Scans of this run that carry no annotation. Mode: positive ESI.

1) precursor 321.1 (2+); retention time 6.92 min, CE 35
strong (>30%): 193.1
medium (5-30%): 256.8 383.1 130.1 312.6 512.2 176.1 289.7 158.1 233.2 304.4
weak (<5%): 191.1 384.2 175.1 303.8 513.3 552.2 247.7

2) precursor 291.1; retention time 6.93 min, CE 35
strong (>30%): 161.1
medium (5-30%): 272.1 143.2 175.2 162.1 201.1
weak (<5%): 90.0

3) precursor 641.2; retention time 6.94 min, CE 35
strong (>30%): 383.1 512.2
medium (5-30%): 623.3 384.2 513.3 494.3
weak (<5%): 423.3 624.3

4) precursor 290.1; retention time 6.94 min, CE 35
strong (>30%): 161.1
medium (5-30%): 272.1 175.2 201.1 162.1 143.1
weak (<5%): 90.0

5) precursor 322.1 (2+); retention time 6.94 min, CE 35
strong (>30%): 193.1
medium (5-30%): 176.1 256.6 194.1 130.1 158.1 304.1
weak (<5%): 233.1 383.2 312.5 512.2 175.2

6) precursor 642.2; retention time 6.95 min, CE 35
strong (>30%): 383.2 512.2
medium (5-30%): 513.2 384.2 623.2 385.3 494.3 514.3
weak (<5%): 624.3 552.1 423.2

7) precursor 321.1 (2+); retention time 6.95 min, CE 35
strong (>30%): 193.2
medium (5-30%): 176.1 158.1 256.7 304.1 233.2 130.2
weak (<5%): 383.2 512.1 175.1 312.5

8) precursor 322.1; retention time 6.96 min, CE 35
strong (>30%): 193.1
medium (5-30%): 176.2 194.2 158.1 304.1
weak (<5%): 233.1 256.8 175.1 130.1

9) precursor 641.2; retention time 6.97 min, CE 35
strong (>30%): 383.2 512.2
medium (5-30%): 623.2 384.2 513.2
weak (<5%): 494.2 624.2 552.2 423.1

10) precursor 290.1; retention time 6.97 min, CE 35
strong (>30%): 161.2
medium (5-30%): 272.2 143.2 175.2 162.2 201.2
weak (<5%): 90.1

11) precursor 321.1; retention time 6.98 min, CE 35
strong (>30%): 193.1
medium (5-30%): 176.1 158.1 304.2 233.1
weak (<5%): 175.1 130.1

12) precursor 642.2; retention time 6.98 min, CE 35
strong (>30%): 383.2 512.2
medium (5-30%): 623.2 384.2 513.2 385.2 514.2 624.4
weak (<5%): 494.3 423.2

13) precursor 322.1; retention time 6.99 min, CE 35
strong (>30%): 193.1
medium (5-30%): 176.2 158.1 194.1 304.2
weak (<5%): 233.1 175.1

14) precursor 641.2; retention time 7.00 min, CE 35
strong (>30%): 383.2 512.2
medium (5-30%): 623.3 384.2 513.1
weak (<5%): 494.2 624.3 423.2 552.2

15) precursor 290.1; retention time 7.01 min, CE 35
strong (>30%): 161.1
medium (5-30%): 272.2 143.2 201.1 175.2 162.2
weak (<5%): 90.1

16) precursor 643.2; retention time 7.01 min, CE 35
strong (>30%): 322.1 383.2 512.2 513.2 384.2
medium (5-30%): 385.3 514.2 623.2 193.2 624.3 625.3
weak (<5%): 494.2 495.3 386.2 496.2 515.3

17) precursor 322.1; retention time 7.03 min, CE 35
strong (>30%): 193.1
medium (5-30%): 176.1 194.2 158.1 304.1
weak (<5%): 233.1 175.1

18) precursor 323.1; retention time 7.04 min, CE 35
strong (>30%): 193.0
medium (5-30%): 176.1 194.1 158.1 195.2 304.1
weak (<5%): 233.2

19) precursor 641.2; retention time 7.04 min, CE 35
strong (>30%): 383.1 512.2
medium (5-30%): 623.3 384.2 513.2 494.3
weak (<5%): 624.3 552.3 423.2

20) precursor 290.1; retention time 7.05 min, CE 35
strong (>30%): 161.1
medium (5-30%): 272.2 143.2 162.2 201.1 175.2
weak (<5%): 90.1

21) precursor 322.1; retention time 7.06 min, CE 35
strong (>30%): 193.1
medium (5-30%): 176.1 194.2 158.1 304.2
weak (<5%): 233.2 175.1

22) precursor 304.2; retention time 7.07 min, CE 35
strong (>30%): 175.2
medium (5-30%): 215.1 286.2 176.2
weak (<5%): 157.2

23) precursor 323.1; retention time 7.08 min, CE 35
strong (>30%): 193.1
medium (5-30%): 176.1 194.1 304.1 158.1
weak (<5%): 195.2 233.2 175.1

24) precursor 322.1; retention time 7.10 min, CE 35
strong (>30%): 193.1
medium (5-30%): 176.1 194.2 304.2 158.1
weak (<5%): 233.1 175.1

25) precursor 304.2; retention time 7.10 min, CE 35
strong (>30%): 175.2
medium (5-30%): 176.2 215.2 286.2
weak (<5%): 157.1

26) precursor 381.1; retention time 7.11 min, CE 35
strong (>30%): 312.0
medium (5-30%): 311.2 313.0 314.1
weak (<5%): 310.1 201.1 219.2

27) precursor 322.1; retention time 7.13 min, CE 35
strong (>30%): 193.1
medium (5-30%): 176.1 158.1 194.1 304.1
weak (<5%): 233.1 175.2

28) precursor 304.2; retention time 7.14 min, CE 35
strong (>30%): 175.1
medium (5-30%): 215.2 176.1 286.2
weak (<5%): 157.2 90.1

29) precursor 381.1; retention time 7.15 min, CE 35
strong (>30%): 311.9
medium (5-30%): 313.0 314.1
weak (<5%): 219.1

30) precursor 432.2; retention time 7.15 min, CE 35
strong (>30%): 270.0 325.0 252.0 288.9
medium (5-30%): 258.9 145.0 342.8 306.8 414.0 163.1 127.2 271.2 285.2 276.3 247.1
weak (<5%): 180.7 326.1 415.1

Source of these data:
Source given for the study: Glycine max
MS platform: LTQ-FT (Thermo Fisher Scientific)
Run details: cultivar: Tanbakuro; organism: Glycine max; tissue: green seed
Dataset: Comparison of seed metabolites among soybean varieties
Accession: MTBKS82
